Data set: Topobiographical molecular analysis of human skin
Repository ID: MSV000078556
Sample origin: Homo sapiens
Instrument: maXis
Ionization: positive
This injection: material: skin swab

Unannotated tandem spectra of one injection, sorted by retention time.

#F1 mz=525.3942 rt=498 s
115.112 68
117.088 42
173.154 108
174.157 85
185.134 43
214.156 74
231.196 83
243.174 135
272.193 77
272.698 112
273.198 48
330.240 50
371.248 51
429.282 48
513.370 152
513.871 475
514.373 145
514.876 68
521.883 451
522.386 999
522.887 510
523.388 130
523.890 55

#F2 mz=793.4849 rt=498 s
177.108 202
186.077 213
219.809 298
221.077 266
228.202 244
239.089 191
270.706 202
288.027 234
309.197 202
337.107 181
343.334 149
345.064 308
367.075 234
451.987 223
524.861 234
629.453 191
670.549 255
673.487 999
674.486 659
675.480 191
691.500 170
692.498 266
693.363 159
693.498 351
694.498 159
704.982 202
713.553 255
714.551 170
790.192 244
791.594 340

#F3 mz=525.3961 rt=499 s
115.111 74
117.090 53
173.153 199
175.130 53
214.158 81
215.160 63
231.194 54
233.200 48
243.178 95
272.198 60
272.698 82
301.721 56
330.242 83
359.769 51
429.288 54
430.281 59
513.367 195
513.873 272
514.376 139
514.873 131
521.883 270
522.385 999
522.440 51
522.886 582
523.390 160

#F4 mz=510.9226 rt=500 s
115.112 487
117.090 254
173.153 999
174.157 116
175.131 237
185.137 98
203.168 71
214.155 205
231.195 308
232.195 84
233.176 290
241.199 108
243.176 170
251.186 111
261.208 71
268.208 66
269.718 418
270.221 131
272.197 99
272.697 79
289.239 226
291.218 123
298.739 300
301.218 62
327.762 175
328.260 103
330.242 61
347.279 116
405.320 141
463.364 62
502.391 84

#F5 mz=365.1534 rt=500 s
106.035 908
107.962 862
163.083 953
184.891 953
197.125 999
197.986 862
232.078 862
349.294 953

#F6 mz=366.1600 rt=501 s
141.116 908
167.940 953
195.123 863
216.921 953
279.082 999
298.922 863
301.198 863
316.943 863

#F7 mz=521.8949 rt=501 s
115.112 124
117.092 183
173.153 414
174.158 126
175.133 131
212.180 83
214.155 99
231.195 228
232.201 99
233.173 129
243.173 113
269.720 160
289.236 120
298.741 124
299.245 178
301.221 183
327.758 90
347.282 79
356.777 84
369.267 77
510.893 999
511.393 549
511.895 380
512.397 113
513.368 608
513.871 375
514.372 129
519.404 655
519.908 558

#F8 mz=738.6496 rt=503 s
137.104 84
145.122 999
146.056 71
146.127 388
159.134 74
173.158 155
217.180 348
219.190 84
227.195 67
235.181 71
289.237 327
291.218 98
292.225 71
320.258 115
347.272 101
361.294 192
362.295 91
363.295 71
365.137 105
371.243 78
375.808 74
389.760 71
407.338 67
408.040 71
431.806 71
433.355 165
447.287 67
448.827 64
455.254 74
505.409 95
548.390 81
577.476 155
649.533 81
721.582 283
722.583 95
736.582 78

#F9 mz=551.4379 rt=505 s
115.111 314
117.089 171
173.155 569
175.040 107
175.137 111
214.150 119
231.198 131
233.174 255
243.176 247
269.719 195
272.195 159
289.234 179
291.217 147
298.737 167
347.278 183
356.779 103
365.139 143
429.275 111
487.330 119
539.909 458
540.412 688
540.915 318
542.394 326
542.891 362
543.899 139
548.425 864
548.924 999
549.429 493
549.932 111

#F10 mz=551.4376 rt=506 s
115.111 192
117.091 221
173.153 382
174.157 117
175.133 137
214.154 76
231.196 267
233.173 78
241.199 142
243.174 138
269.719 124
272.197 94
289.233 130
298.738 176
299.240 73
327.762 128
348.280 68
369.260 81
429.279 75
463.359 85
539.913 634
540.416 861
540.915 277
541.416 158
542.387 599
542.892 412
543.391 264
548.426 576
548.928 999
549.431 641
549.932 94

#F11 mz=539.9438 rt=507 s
115.077 238
115.111 457
117.091 530
157.116 172
173.153 999
175.130 271
193.144 238
214.151 695
231.194 589
232.195 205
233.174 397
241.195 304
243.178 311
251.188 265
269.720 510
270.221 285
272.190 298
289.237 371
290.237 205
298.736 417
327.760 291
328.261 318
330.232 179
347.282 179
348.299 192
348.763 165
359.257 185
371.240 218
405.323 265
463.354 324
481.873 192
538.374 192
538.436 245

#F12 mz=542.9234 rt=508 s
115.110 430
117.092 262
173.153 999
174.157 204
175.131 320
185.132 141
214.156 301
231.194 428
233.175 350
241.197 224
243.177 400
251.191 210
269.721 160
270.219 323
272.197 119
272.697 110
289.235 155
298.738 152
301.218 149
313.185 97
327.756 246
328.262 110
330.242 168
347.282 146
349.258 152
405.318 132
424.333 99
463.364 152
539.915 908
540.415 599
540.915 439
541.414 152

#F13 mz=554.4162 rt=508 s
115.110 68
117.091 71
173.154 200
214.155 151
231.193 83
233.169 48
243.177 110
272.196 95
301.217 77
301.719 57
302.222 42
542.390 132
542.895 235
543.394 222
543.891 108
550.903 771
551.406 999
551.907 741
552.408 229
552.910 106

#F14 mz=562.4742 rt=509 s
117.097 164
149.049 207
157.121 164
175.134 207
212.974 164
221.087 164
231.198 207
232.205 181
233.179 241
280.195 207
313.262 190
322.696 181
332.777 190
349.268 181
371.293 164
463.236 164
463.304 181
521.410 164
523.273 172
529.622 250
539.904 319
550.881 612
551.390 413
551.872 172
553.921 999
554.432 327
554.927 293
555.433 370
558.890 508
559.360 387
559.395 654
559.880 319
560.361 508
560.407 172

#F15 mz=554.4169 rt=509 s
115.112 131
173.154 163
174.157 63
214.155 72
231.195 63
233.174 44
243.176 109
244.177 45
272.199 90
272.698 40
301.214 67
301.719 50
330.237 52
369.262 58
542.391 197
542.891 327
543.392 163
543.892 80
550.904 744
551.406 999
551.908 727
552.409 228
552.908 59

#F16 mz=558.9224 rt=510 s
115.114 550
157.126 304
175.951 290
203.034 318
218.082 347
221.069 333
247.044 261
249.060 246
249.161 304
280.182 593
280.689 434
289.234 217
309.218 391
367.746 333
420.854 318
492.857 318
495.934 275
535.174 275
539.935 261
540.920 290
550.379 999
550.876 724
551.376 434
551.878 290
552.392 275
553.388 275
553.936 521
554.441 449
555.398 261
555.893 405

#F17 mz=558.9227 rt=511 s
115.111 518
116.111 266
163.007 266
222.141 291
248.105 240
251.164 784
280.184 468
311.299 253
341.770 291
354.655 240
418.151 266
425.206 316
439.821 316
446.249 266
463.862 278
474.780 316
516.917 240
524.903 278
542.799 240
550.379 999
550.882 797
552.893 278
553.929 746
554.428 367
554.891 253
554.927 392

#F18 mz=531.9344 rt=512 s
99.080 71
115.111 443
116.116 77
117.091 548
139.111 65
145.120 68
146.121 88
157.127 60
173.154 999
174.158 165
175.133 684
203.164 131
205.158 74
215.164 57
224.169 77
231.194 307
233.175 443
234.180 60
268.004 68
277.924 68
290.226 74
291.217 278
292.217 108
337.107 62
347.806 57
349.213 57
349.262 301
349.759 57
367.266 94
407.301 185
416.303 79
466.354 156
523.385 68
528.896 60
529.873 62
530.427 74

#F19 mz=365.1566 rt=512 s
107.971 999
151.097 888
164.082 777
242.856 814
336.837 703

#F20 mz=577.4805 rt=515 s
101.094 278
115.115 244
117.089 455
173.157 289
175.157 311
193.143 244
209.118 211
214.160 222
221.137 255
231.196 311
261.117 222
298.743 511
307.748 244
314.876 278
327.760 422
328.266 266
330.232 233
337.105 366
340.881 311
351.263 233
363.254 233
392.843 289
395.318 255
420.883 222
437.676 222
443.850 233
445.317 266
462.826 266
506.326 266
513.365 244
531.721 222
568.930 755
569.436 999
569.932 844
571.409 411
572.187 266

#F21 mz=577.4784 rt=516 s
115.112 222
117.089 113
173.154 302
174.153 80
175.131 111
228.143 60
231.199 80
233.175 169
241.199 63
261.207 56
269.727 109
289.236 72
292.209 56
298.743 63
299.741 58
311.213 60
311.274 58
356.776 56
357.280 60
364.327 56
365.128 84
395.315 53
405.338 60
505.347 56
568.932 999
569.221 53
569.282 65
569.435 750
569.936 343
571.410 176
571.915 118
572.410 106

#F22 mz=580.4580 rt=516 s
117.089 144
135.102 84
173.153 326
175.140 133
185.132 95
214.155 88
231.197 196
233.175 196
234.179 109
243.176 126
298.745 140
299.241 144
301.224 95
327.752 77
328.764 109
329.222 77
424.320 88
429.283 81
487.334 88
511.399 81
514.844 81
563.364 102
568.938 459
569.435 550
569.935 238
571.412 200
571.912 165
572.423 81
577.450 690
577.950 999
578.448 490

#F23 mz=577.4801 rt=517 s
101.097 53
115.076 58
115.111 238
117.091 185
173.153 451
174.154 101
175.136 66
185.135 71
214.155 58
231.195 168
232.200 60
233.176 146
243.176 60
269.719 258
272.200 55
289.234 124
291.219 88
299.240 82
311.224 53
330.244 48
347.274 108
357.281 104
543.382 51
568.934 999
569.434 708
569.933 357
570.438 51
571.409 276
571.914 128
572.409 73

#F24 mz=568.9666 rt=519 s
115.077 94
115.111 367
117.089 387
173.153 999
174.159 128
175.134 110
193.142 128
214.157 187
231.194 418
232.195 112
233.175 364
241.198 243
243.176 137
269.720 306
270.222 142
272.196 225
289.236 180
291.218 128
298.741 302
299.237 194
299.746 92
301.228 117
308.240 81
309.233 86
327.760 180
330.241 144
347.280 112
349.256 153
359.260 76
371.232 83
385.806 148
405.323 191
414.831 94
463.354 79
482.370 101
485.350 94

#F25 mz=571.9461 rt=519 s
115.112 134
116.115 91
117.090 214
173.154 686
174.156 168
175.134 190
214.157 369
231.195 259
233.175 238
234.176 136
241.202 125
243.177 190
244.179 85
249.207 85
269.719 337
270.223 254
272.195 187
289.233 115
290.246 123
291.216 125
298.739 163
299.246 128
299.744 96
301.220 235
307.252 115
327.761 104
330.743 83
347.278 102
349.265 83
359.260 115
369.256 107
425.329 104
568.930 550
569.436 999
569.934 534
570.433 184

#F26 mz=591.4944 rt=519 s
115.113 382
117.089 454
173.156 999
192.944 382
232.184 400
233.170 364
322.960 454
347.286 291
365.152 327
370.810 436
387.303 382
399.817 382
422.859 400
426.292 382
507.163 400
523.833 400
525.818 400
529.284 345
542.822 418
568.934 345
580.406 563
582.945 890
583.360 418
583.457 981
587.913 236
588.073 382
588.398 781
588.430 709
588.907 636
589.389 273
589.428 454
589.904 454

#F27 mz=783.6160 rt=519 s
101.097 52
115.075 47
115.111 130
117.090 83
118.093 52
157.124 61
159.136 61
173.154 135
174.152 50
175.130 102
176.141 52
191.104 47
231.188 85
233.177 128
289.234 94
337.098 47
364.293 50
395.899 47
405.318 50
423.354 47
429.287 50
537.490 64
599.694 47
619.450 52
751.746 64
772.081 71
772.585 66
773.080 87
774.568 47
780.520 64
780.590 904
780.724 50
781.094 999
781.492 73
781.596 617
782.105 116

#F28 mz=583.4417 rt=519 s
115.112 60
117.090 69
173.154 140
174.160 43
214.157 101
215.148 43
231.197 43
243.173 88
272.195 104
301.221 56
330.238 46
545.378 40
571.412 202
571.914 143
572.416 99
572.918 64
579.865 45
579.926 777
580.428 999
580.928 618
581.430 333
581.929 99

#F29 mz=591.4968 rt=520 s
115.114 394
116.113 288
129.986 317
157.121 192
173.155 394
175.161 192
182.090 202
231.199 317
289.230 202
291.228 192
328.256 221
338.097 211
347.280 355
365.140 317
416.266 202
437.939 221
569.950 202
571.409 288
579.385 211
579.908 192
582.952 528
583.453 999
583.959 365
584.462 202
587.912 864
587.974 259
588.417 845
588.910 663
589.093 202
589.410 375
589.912 259

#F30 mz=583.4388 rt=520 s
173.153 102
185.133 58
214.156 77
231.195 66
243.175 44
571.411 105
571.915 156
572.414 99
572.918 61
579.925 602
580.427 999
580.928 571
581.432 341
